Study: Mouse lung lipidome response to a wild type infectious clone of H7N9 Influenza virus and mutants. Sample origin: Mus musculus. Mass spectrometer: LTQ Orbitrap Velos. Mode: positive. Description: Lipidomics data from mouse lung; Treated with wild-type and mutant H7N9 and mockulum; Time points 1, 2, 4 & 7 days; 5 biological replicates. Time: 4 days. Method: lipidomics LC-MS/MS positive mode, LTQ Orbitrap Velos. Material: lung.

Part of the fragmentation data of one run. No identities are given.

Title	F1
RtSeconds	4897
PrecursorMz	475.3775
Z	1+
mass|I(rel)
141.0840|143
169.1687|100
238.1846|84
239.1139|95
289.2720|169
303.1807|164
317.2372|148
363.2165|93
387.3488|81
415.2278|129
417.2584|88
419.2001|1000
457.3489|551
458.3324|85

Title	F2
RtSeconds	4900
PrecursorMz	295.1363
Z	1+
mass|I(rel)
123.1161|57
137.0406|78
149.1397|55
179.1578|92
209.1906|60
221.1712|64
235.1138|146
237.0832|1000
249.2023|91
253.1006|76
259.1635|119
267.2865|48
277.1780|984
278.1628|82

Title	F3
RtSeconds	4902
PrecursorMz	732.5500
mass|I(rel)
183.9837|1000
672.5819|73
696.7314|34
714.6051|231
715.6663|185

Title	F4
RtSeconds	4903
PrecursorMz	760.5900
mass|I(rel)
183.9508|1000
280.9782|151
281.9505|41
282.9843|86
430.0852|40
431.1033|77
503.1042|50
504.1508|59
505.1851|170
619.6683|64
700.4381|57
741.8273|43
742.7448|244
743.5946|74

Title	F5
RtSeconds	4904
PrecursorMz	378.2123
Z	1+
mass|I(rel)
97.1350|107
99.0612|107
141.0373|71
195.0695|88
318.0898|97
319.1033|80
320.0976|134
333.2773|94
334.9838|68
342.2968|74
343.1906|138
359.3028|127
360.2540|1000
361.1550|519

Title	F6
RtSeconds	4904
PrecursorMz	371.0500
mass|I(rel)
116.9682|143
195.0361|1000
268.9498|87
310.9972|111
329.0078|111
353.0438|43
371.0546|58

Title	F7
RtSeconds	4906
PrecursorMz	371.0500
mass|I(rel)
128.9644|229
146.9670|230
195.0194|276
241.2139|258
259.1154|902
283.1500|56
295.0936|130
311.0641|107
313.1339|63
328.9640|1000
352.3434|121
353.1910|448
354.3925|96
355.0812|320

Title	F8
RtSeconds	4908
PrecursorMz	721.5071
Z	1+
mass|I(rel)
100.1129|68
129.1132|32
183.0595|34
184.0732|1000
185.0759|115
214.9811|36
223.1280|39
452.7159|33
555.8127|36
605.3884|35

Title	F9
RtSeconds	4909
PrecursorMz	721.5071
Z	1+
mass|I(rel)
184.0497|440
423.2281|84
485.5214|81
591.5299|161
623.6554|103
633.5406|93
647.4659|88
661.4238|484
663.4581|82
664.5750|171
685.6548|117
689.6300|79
703.5094|1000
704.4723|210

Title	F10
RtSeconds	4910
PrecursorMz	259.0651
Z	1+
mass|I(rel)
148.8595|119
156.1799|143
156.9988|247
173.1519|157
185.0621|274
187.0610|106
199.0912|576
213.1145|200
215.1985|214
217.1144|829
225.2397|130
226.9731|107
241.1700|1000
242.1555|835

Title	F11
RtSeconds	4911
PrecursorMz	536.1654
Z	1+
mass|I(rel)
149.0450|574
167.0554|137
221.0843|129
223.0635|109
281.0514|817
299.0620|1000
326.9662|69
341.0182|107
344.9766|219
358.8448|65
359.0292|162
415.0370|467
417.8575|225
476.8708|207

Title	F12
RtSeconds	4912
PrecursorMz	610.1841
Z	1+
mass|I(rel)
149.0449|450
167.0555|95
221.0842|551
225.0430|80
239.0948|281
266.9992|152
281.0512|347
283.2631|193
285.0097|1000
299.0617|462
344.9766|170
355.0698|906
400.9847|265
418.9951|151

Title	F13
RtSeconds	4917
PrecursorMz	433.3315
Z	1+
mass|I(rel)
85.0871|358
99.0650|162
126.9964|613
141.0475|668
148.9128|204
275.0506|1000
289.0567|970
293.0963|281
307.1307|261
318.9146|78
320.8875|535
322.8847|435
415.3101|228
416.2773|73

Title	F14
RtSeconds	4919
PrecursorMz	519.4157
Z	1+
mass|I(rel)
255.1030|76
280.9880|92
420.3161|104
431.3675|75
443.3142|57
445.3580|86
457.4101|75
459.2975|309
461.2771|233
483.4155|100
500.6808|124
501.4368|1000
502.3434|215
503.1793|74

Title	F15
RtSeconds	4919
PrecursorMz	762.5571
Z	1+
mass|I(rel)
100.1123|801
184.0733|1000
185.0769|38
495.2659|70
551.3278|114
607.3911|81

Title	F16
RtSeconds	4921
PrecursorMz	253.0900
mass|I(rel)
100.1123|56
108.9266|439
116.9680|50
126.9372|111
132.9630|158
150.9738|40
168.9841|1000
195.0363|55
211.0309|213
217.1587|40
235.1679|40

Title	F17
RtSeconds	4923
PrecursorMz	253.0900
mass|I(rel)
123.1219|45
169.0200|78
177.1782|34
179.1508|57
193.0200|200
195.0576|193
197.2146|32
207.1339|81
211.0000|1000
217.1968|144
225.1706|31
235.1861|594
236.2205|52

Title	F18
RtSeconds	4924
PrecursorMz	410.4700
mass|I(rel)
99.9366|153
164.1679|105
216.9891|827
298.1386|62
336.3518|83
350.3433|329
351.1800|67
352.3074|75
353.1730|107
365.2451|71
368.9950|110
374.3018|110
392.2586|1000
393.2687|505

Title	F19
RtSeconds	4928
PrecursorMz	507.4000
mass|I(rel)
271.2072|43
325.2204|36
335.2154|40
419.2601|61
433.4653|42
445.4564|39
447.3199|183
448.3976|95
449.2425|57
450.0953|267
462.3688|867
471.4733|123
489.4057|1000
490.3691|154

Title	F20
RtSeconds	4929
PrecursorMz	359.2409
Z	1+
mass|I(rel)
123.0946|164
255.1343|194
271.2284|211
285.1887|226
296.1707|129
299.0545|416
301.3014|125
302.1507|125
313.0841|163
317.1027|138
323.3093|166
324.1959|131
341.2254|1000
342.2498|640

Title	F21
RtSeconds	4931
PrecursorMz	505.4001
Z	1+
mass|I(rel)
281.0548|73
387.3842|75
403.3474|93
417.3437|113
445.2984|264
447.1068|153
448.2715|107
459.4373|86
460.3166|75
463.4095|78
470.2711|77
487.4814|1000
488.4280|250
496.6877|108

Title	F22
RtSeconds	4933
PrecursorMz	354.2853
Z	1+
mass|I(rel)
103.0483|1000
175.0012|713
336.3362|64
337.2133|346

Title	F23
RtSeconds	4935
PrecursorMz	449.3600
mass|I(rel)
85.1190|235
99.0969|185
141.0636|729
142.1019|673
143.1691|153
289.0055|292
290.1172|1000
291.1469|912
308.2162|256
309.1597|271
389.2043|236
391.2499|123
431.3055|672
432.3151|119

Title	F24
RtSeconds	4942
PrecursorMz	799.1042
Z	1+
mass|I(rel)
184.0068|272
525.4885|110
547.4130|124
657.7523|105
711.7123|132
724.5883|117
737.9551|113
739.6301|1000
740.7472|370
755.0803|138
755.7535|166
780.8232|534
781.7354|836
782.5890|120

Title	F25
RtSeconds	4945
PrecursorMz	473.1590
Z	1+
mass|I(rel)
103.0755|114
109.1005|35
116.9683|177
123.0420|39
134.9794|32
167.1536|32
181.0830|38
195.0361|1000
209.0787|53
237.0833|324
255.1218|44
267.1211|78
361.1570|109
417.2192|172

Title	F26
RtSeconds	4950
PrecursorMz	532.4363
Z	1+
mass|I(rel)
432.1179|32
433.3942|298
472.1598|112
473.0981|33
474.3545|47
488.4491|43
496.3163|43
497.3134|46
498.2834|31
514.4069|424
515.3417|1000

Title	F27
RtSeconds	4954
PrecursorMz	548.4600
mass|I(rel)
97.0645|68
99.0451|34
100.1123|1000
101.1156|100
106.8578|37
110.0608|39
157.1087|32
181.1356|33
210.9047|35
210.9248|37
530.5059|38

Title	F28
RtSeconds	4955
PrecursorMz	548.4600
mass|I(rel)
305.1411|154
448.3912|164
449.3827|250
460.2768|81
475.4892|148
488.3501|221
489.2410|83
490.2679|145
491.0807|93
503.3890|112
512.3869|78
513.4788|126
530.3566|1000
531.4420|505

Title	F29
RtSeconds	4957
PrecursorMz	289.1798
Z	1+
mass|I(rel)
106.1462|342
107.1163|215
217.2209|113
225.2081|89
228.2781|253
229.0576|582
230.0258|195
231.1822|136
243.2025|102
247.1818|173
253.2344|136
261.2692|120
271.1906|1000
272.2070|291

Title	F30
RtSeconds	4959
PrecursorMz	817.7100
mass|I(rel)
183.9869|1000
184.9983|152
186.0377|69
632.6664|45
645.5884|48
677.6233|74
743.4789|41
757.4934|130
758.4091|87
759.3234|48
771.7388|41
799.1937|153
799.8008|399
800.7058|89

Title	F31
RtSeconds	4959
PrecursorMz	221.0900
mass|I(rel)
102.9526|30
104.9682|77
116.9683|51
118.9839|689
132.9994|38
160.9269|27
161.0308|462
179.0414|152
221.0880|1000

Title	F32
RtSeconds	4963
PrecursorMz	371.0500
mass|I(rel)
116.9682|147
195.0361|1000
268.9501|91
310.9973|112
329.0078|113
353.0442|46
371.0548|58

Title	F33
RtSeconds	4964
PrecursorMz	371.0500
mass|I(rel)
111.0855|64
128.9679|206
147.0049|215
194.9426|210
241.0136|326
259.1491|807
268.2177|73
294.9174|136
311.0165|152
328.9399|1000
352.2777|143
353.1498|513
354.3977|145
355.0813|338

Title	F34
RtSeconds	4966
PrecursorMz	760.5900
mass|I(rel)
184.0119|1000
281.0022|112
282.0089|79
283.0972|101
429.1698|51
431.1653|73
503.1993|84
504.3123|80
505.1596|159
606.5963|46
700.7500|59
702.6831|41
742.6783|195
743.7555|91

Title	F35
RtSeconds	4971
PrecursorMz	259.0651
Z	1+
mass|I(rel)
135.1082|92
156.9572|166
163.1572|107
175.2093|135
185.0533|178
199.1951|341
201.1000|198
203.2555|93
213.1446|110
215.2184|92
217.1195|605
231.2051|137
241.1519|1000
242.1068|482

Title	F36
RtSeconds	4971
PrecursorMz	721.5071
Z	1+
mass|I(rel)
100.1121|70
124.9997|62
154.9471|37
159.0919|36
160.9029|42
183.0375|41
184.0732|1000
185.0775|120
198.9917|42
279.2801|39
329.7814|39
422.3856|43
495.5878|44
629.8576|41

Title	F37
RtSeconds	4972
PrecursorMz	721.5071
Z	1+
mass|I(rel)
184.0686|345
185.1380|141
477.3413|131
559.3716|127
589.4655|137
591.3165|143
597.4982|153
617.6548|120
647.4584|137
661.4922|784
663.4691|175
665.4076|263
703.5066|1000
704.6809|496

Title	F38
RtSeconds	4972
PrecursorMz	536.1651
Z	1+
mass|I(rel)
149.0450|598
167.0555|136
221.0844|131
223.0638|105
239.0949|69
281.0515|829
299.0621|1000
326.9659|63
341.0185|108
344.9767|235
359.0287|164
415.0370|485
417.8575|164
476.8708|159

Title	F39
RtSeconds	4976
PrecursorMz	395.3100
mass|I(rel)
109.1282|80
123.0410|107
151.0685|154
178.9499|72
191.1609|67
193.1458|107
207.1527|61
307.1694|83
321.2282|72
335.1159|241
349.2824|73
359.2650|181
377.2383|1000
378.1013|166

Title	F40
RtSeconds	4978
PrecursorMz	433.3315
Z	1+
mass|I(rel)
98.9844|1000
149.0234|407
208.9534|110
210.9502|156

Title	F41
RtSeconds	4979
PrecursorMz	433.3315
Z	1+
mass|I(rel)
85.0789|272
99.0723|154
127.0235|583
141.0299|654
148.9149|176
210.9072|70
275.0481|966
289.0495|1000
293.1004|315
307.1164|256
318.9870|67
320.8795|515
322.8579|336
415.3063|203

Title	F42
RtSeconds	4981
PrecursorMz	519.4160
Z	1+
mass|I(rel)
253.2464|67
255.1742|70
313.2068|89
371.1231|70
428.8662|65
443.3091|68
445.1070|155
459.3866|289
461.2638|185
477.3389|63
483.4556|119
501.4030|1000
502.3250|234
503.1267|81

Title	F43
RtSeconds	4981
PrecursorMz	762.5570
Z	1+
mass|I(rel)
100.1123|900
184.0733|1000
185.0769|42
495.2657|67
551.3283|128
607.3904|100

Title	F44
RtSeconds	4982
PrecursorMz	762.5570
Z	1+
mass|I(rel)
184.0342|276
505.2523|31
577.5959|32
607.4155|97
663.4701|1000
744.7842|71

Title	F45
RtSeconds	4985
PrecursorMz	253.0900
mass|I(rel)
100.1122|57
108.9267|549
116.9681|68
126.9372|110
132.9630|173
150.9737|52
168.9841|1000
179.0674|31
195.0360|69
211.0309|208
235.1675|39

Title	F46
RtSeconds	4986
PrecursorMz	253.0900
mass|I(rel)
122.9655|41
151.0855|46
168.9008|101
175.0914|37
179.1403|64
193.0818|149
195.0648|191
207.2195|47
209.8118|44
210.9250|1000
217.1550|118
235.1089|553
236.2094|34

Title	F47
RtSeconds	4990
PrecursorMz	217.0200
mass|I(rel)
128.9283|63
135.0848|60
143.0289|96
155.1224|548
157.0575|708
158.0071|212
161.2006|167
173.1096|499
173.8139|86
175.2242|195
175.9848|454
197.8473|74
199.0838|1000
200.1184|269

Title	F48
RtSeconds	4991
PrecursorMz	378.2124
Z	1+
mass|I(rel)
97.0732|125
99.1138|121
100.0730|181
123.1447|90
141.1203|88
317.9541|348
319.1422|192
320.2049|120
333.0382|85
336.3692|111
343.2318|159
359.3750|214
360.2968|1000
361.1914|684

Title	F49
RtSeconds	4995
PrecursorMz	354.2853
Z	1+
mass|I(rel)
103.0459|1000
175.0221|735
336.3278|69
337.2120|336

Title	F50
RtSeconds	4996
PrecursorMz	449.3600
mass|I(rel)
95.0858|91
109.1014|135
111.1169|92
149.0233|185
150.0270|164
151.0284|80
151.1091|57
151.1487|57
200.9418|62
328.9397|58
389.2679|68
431.3134|102
436.3138|65
449.3588|1000

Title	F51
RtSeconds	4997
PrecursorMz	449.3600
mass|I(rel)
85.1048|234
100.1044|142
141.0738|758
142.0697|583
143.1487|164
289.2138|397
290.1742|965
291.1413|1000
308.1642|257
309.1637|322
389.2353|255
391.2490|142
431.4812|757
432.3805|119

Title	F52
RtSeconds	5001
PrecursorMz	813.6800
mass|I(rel)
184.0040|1000
628.5729|164
725.7161|32
753.7284|75
754.6414|58
755.7280|36
795.1382|50
795.8075|405
796.6915|34

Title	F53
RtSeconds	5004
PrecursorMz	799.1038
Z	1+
mass|I(rel)
184.1962|236
519.5565|114
605.3271|119
657.6990|109
711.6600|105
739.6417|1000
740.7733|393
754.8649|163
755.6439|168
763.1178|95
767.7305|92
780.7765|547
781.6969|689
782.7021|159

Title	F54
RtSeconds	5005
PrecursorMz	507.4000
mass|I(rel)
321.3599|61
377.3124|53
393.2917|53
419.3774|116
433.3560|64
447.3111|250
448.5414|101
449.5383|228
450.2246|170
461.5105|125
462.4086|782
471.5426|148
489.4546|1000
490.4314|184

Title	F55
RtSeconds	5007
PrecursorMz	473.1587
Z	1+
mass|I(rel)
103.0755|123
116.9682|181
123.0415|45
137.0584|40
195.0360|1000
209.0794|57
237.0832|359
255.1195|48
267.1210|70
296.9420|51
325.1613|64
341.1576|47
361.1581|100
417.2193|150

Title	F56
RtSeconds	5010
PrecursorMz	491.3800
mass|I(rel)
391.3310|57
392.2687|105
403.3334|171
417.3442|122
431.3296|280
433.2637|201
435.2742|139
446.5056|59
449.6873|86
455.4234|95
473.3640|1000
474.2944|197
483.0592|76
491.3844|472

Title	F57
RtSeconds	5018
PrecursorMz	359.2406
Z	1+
mass|I(rel)
123.0069|139
165.0829|89
179.1404|135
211.1205|215
255.1821|229
271.2021|314
285.1536|155
299.1701|199
301.2732|188
313.2693|105
314.2834|137
317.1543|135
341.2700|1000
342.2289|362

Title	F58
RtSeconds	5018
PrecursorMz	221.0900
mass|I(rel)
102.9526|16
104.9682|37
116.9683|25
118.9839|342
132.9995|19
136.9946|11
160.9270|23
161.0308|294
179.0414|83
221.0881|1000

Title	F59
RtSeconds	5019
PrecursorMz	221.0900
mass|I(rel)
107.1336|66
119.0153|102
137.0705|85
151.1260|142
157.0569|58
160.9669|416
163.0541|202
165.1602|148
175.0669|165
177.1432|92
179.1400|360
185.1283|77
193.1590|98
203.0441|1000

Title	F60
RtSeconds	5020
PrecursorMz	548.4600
mass|I(rel)
95.0531|38
95.0855|42
100.1123|1000
101.1152|113
109.1019|45
128.8295|40
255.0523|46
267.9521|36
305.1381|66
306.1425|49
342.4206|39
355.8311|41
372.1752|37
402.9993|38

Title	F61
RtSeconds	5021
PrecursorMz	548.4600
mass|I(rel)
305.1497|111
306.0836|196
417.3561|115
418.2621|143
449.2911|448
474.4004|101
475.3164|167
488.4421|287
489.4844|161
490.7083|293
506.3816|99
512.3032|146
530.4525|1000
531.3807|377

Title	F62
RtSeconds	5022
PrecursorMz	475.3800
mass|I(rel)
141.1774|139
169.1046|128
237.1309|139
239.1052|126
289.1104|245
303.2161|199
307.2707|152
317.1665|162
363.1435|133
401.3201|156
415.3152|190
419.2333|1000
457.4018|739
458.3910|138

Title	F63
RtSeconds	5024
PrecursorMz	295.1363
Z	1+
mass|I(rel)
123.0935|77
149.1929|88
177.1305|65
181.1884|50
195.1625|64
221.1907|55
235.1017|159
237.0473|965
249.2130|110
253.1540|49
259.2287|130
276.2735|57
277.1985|1000
278.2200|79

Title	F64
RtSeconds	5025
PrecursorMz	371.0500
mass|I(rel)
116.9682|155
195.0361|1000
268.9500|89
310.9973|100
329.0079|113
353.0441|38
371.0548|57

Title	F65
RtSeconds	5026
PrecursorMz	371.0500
mass|I(rel)
128.9677|289
146.9934|182
194.9932|230
241.1310|282
255.1682|72
259.1338|881
268.2884|97
295.0820|155
311.1334|137
329.0045|1000
352.2115|65
353.1363|478
354.1827|92
355.0614|421

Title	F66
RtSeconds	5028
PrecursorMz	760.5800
mass|I(rel)
183.9560|1000
281.0300|156
281.9559|48
283.0817|100
429.1449|63
430.0634|59
431.1759|73
503.1399|75
504.1299|100
505.1061|202
619.6481|64
700.5365|63
742.6914|239
743.5544|97

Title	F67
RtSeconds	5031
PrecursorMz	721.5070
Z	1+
mass|I(rel)
100.1124|65
127.8333|47
145.9328|40
146.8744|46
170.8848|44
184.0733|1000
185.0768|130
229.2238|55
346.7927|41
367.1917|46
401.3076|41
424.4085|43
577.4907|45
651.6727|41

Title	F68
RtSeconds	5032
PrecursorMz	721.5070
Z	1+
mass|I(rel)
184.0448|330
459.3203|130
501.3203|122
517.3806|196
533.5446|165
575.3052|195
591.4808|247
623.5496|134
647.5101|149
661.5597|690
663.3970|167
703.0693|289
703.7322|1000
704.6785|280

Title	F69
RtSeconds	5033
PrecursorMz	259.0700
mass|I(rel)
145.0451|164
157.0189|286
163.2127|209
173.1279|178
175.1454|246
185.0919|133
199.1753|516
203.2057|156
215.1928|223
217.0936|1000
223.1540|152
227.2018|105
241.1898|726
242.2285|255

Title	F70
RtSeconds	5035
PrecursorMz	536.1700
mass|I(rel)
100.1122|57
149.0450|503
167.0555|101
221.0845|110
223.0634|101
281.0514|771
299.0620|1000
341.0180|104
344.9766|174
359.0289|152
415.0370|543
417.8576|124
476.8705|222
503.1080|54

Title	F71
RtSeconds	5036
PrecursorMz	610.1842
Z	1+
mass|I(rel)
149.0450|492
167.0554|97
221.0843|577
225.0425|66
239.0948|278
266.9988|156
281.0514|355
283.2632|235
285.0098|1000
299.0620|492
344.9763|185
355.0700|894
400.9854|301
418.9954|146

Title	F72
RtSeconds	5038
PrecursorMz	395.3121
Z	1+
mass|I(rel)
123.0358|114
151.0044|183
165.1038|96
179.1711|70
193.0643|86
281.1405|97
307.2050|70
333.3234|82
335.2197|316
337.1962|96
349.2786|85
359.3766|293
377.2588|1000
378.2286|214

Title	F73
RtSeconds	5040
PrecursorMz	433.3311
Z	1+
mass|I(rel)
98.9843|1000
149.0233|419
208.9527|119
210.9500|176

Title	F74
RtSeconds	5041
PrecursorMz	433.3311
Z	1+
mass|I(rel)
99.0797|170
127.0485|492
141.0352|637
148.9465|144
274.2502|80
275.0865|921
289.0330|1000
293.1016|299
307.1390|250
319.0096|69
320.8757|513
322.8625|502
415.3052|241
416.2685|73

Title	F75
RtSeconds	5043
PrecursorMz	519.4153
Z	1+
mass|I(rel)
255.1707|103
313.1575|71
387.1772|74
431.2992|76
445.3248|77
459.2502|226
460.2784|100
461.3365|193
473.7098|111
474.4945|69
483.3786|105
500.5614|72
501.4759|1000
502.3784|140

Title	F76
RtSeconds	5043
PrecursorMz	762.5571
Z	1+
mass|I(rel)
100.1123|827
184.0733|1000
185.0769|41
495.2658|70
551.3277|127
607.3915|91

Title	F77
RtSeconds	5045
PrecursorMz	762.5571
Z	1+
mass|I(rel)
183.9754|229
607.4123|87
663.4689|1000
664.2059|36
702.6863|36
744.5359|98
745.6481|36

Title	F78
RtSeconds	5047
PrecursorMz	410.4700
mass|I(rel)
100.0940|87
164.1866|53
217.0376|1000
337.3313|54
350.2899|235
351.2815|152
352.2278|82
353.2044|78
365.2911|97
369.1817|84
374.3961|94
375.3866|93
392.3662|750
393.3170|556

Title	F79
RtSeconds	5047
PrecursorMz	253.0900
mass|I(rel)
100.1123|71
108.9267|521
116.9681|57
126.9372|125
132.9630|173
150.9737|53
168.9841|1000
179.0682|35
195.0361|62
195.1004|33
211.0309|206
211.1533|32
217.1585|31
235.1673|38

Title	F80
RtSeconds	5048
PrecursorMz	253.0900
mass|I(rel)
151.0441|39
169.0431|62
177.0452|36
179.0977|49
193.0226|134
195.0226|184
197.1605|41
207.1591|63
210.9569|1000
217.1299|103
235.1834|546

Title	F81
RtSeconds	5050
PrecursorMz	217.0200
mass|I(rel)
129.0817|95
133.1147|128
155.0707|471
157.0096|1000
158.0343|245
159.0501|127
161.1610|136
171.0583|106
173.0638|411
175.1215|387
175.9525|649
185.0934|115
189.1011|94
199.0972|792

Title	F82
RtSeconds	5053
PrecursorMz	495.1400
mass|I(rel)
258.9912|1000
435.2897|52
439.1486|334
476.4055|56
477.3581|81

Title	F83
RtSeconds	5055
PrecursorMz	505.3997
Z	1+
mass|I(rel)
283.1648|71
337.2872|70
375.2623|86
387.6633|66
417.3204|116
445.3644|329
447.1930|317
460.8926|149
469.3692|108
473.4822|83
486.8080|75
487.4904|1000
488.4890|193
496.9875|250

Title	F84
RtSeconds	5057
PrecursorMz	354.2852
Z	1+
mass|I(rel)
103.0597|1000
175.0661|666
337.2462|291

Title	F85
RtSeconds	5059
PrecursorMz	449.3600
mass|I(rel)
85.1189|309
100.1202|171
141.0576|995
142.1192|711
143.1610|159
289.2098|445
290.2027|959
291.1577|958
308.1911|388
309.2203|354
389.3427|329
391.2870|171
431.3766|1000
449.3544|650

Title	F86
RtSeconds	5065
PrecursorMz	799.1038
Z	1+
mass|I(rel)
184.0080|161
429.0993|125
525.5411|119
605.2095|139
657.6185|286
711.7009|126
738.1674|246
739.6145|1000
740.6808|363
741.6147|217
755.5925|314
756.5764|177
780.6099|548
781.6554|853

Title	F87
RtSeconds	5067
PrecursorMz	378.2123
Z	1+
mass|I(rel)
99.1209|162
100.1313|132
101.0820|128
115.1044|123
123.0662|163
155.1633|112
290.1912|123
318.1619|313
319.0973|134
320.3399|113
343.2076|169
359.3928|269
360.2646|1000
361.2461|534

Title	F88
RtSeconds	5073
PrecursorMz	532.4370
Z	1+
mass|I(rel)
402.3402|76
433.3299|355
445.3845|75
456.2743|59
472.2845|139
473.4045|101
474.3363|86
475.1898|112
496.3455|81
513.6694|64
514.3474|559
515.2819|1000
516.5397|66
532.4437|740

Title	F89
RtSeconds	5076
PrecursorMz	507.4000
mass|I(rel)
377.3020|64
419.2845|84
433.3420|67
445.3972|54
447.2907|250
448.3083|99
449.3978|165
450.0558|158
461.3611|146
462.3448|828
471.4266|149
489.4339|1000
490.3858|160
507.4013|345

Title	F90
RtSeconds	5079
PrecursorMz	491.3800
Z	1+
mass|I(rel)
329.2979|76
361.3107|61
392.4014|91
403.2929|120
431.3827|284
432.2019|54
433.3293|150
435.2401|141
446.4098|61
449.9852|110
455.2238|119
473.3514|1000
474.3957|102
482.6965|104

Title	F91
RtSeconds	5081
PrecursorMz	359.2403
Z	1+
mass|I(rel)
123.0473|82
137.1199|95
211.0456|128
213.1646|103
247.3021|83
271.0412|172
285.1588|120
299.0674|352
313.2866|133
314.3180|94
317.1563|152
323.1668|96
341.2146|1000
342.1839|357
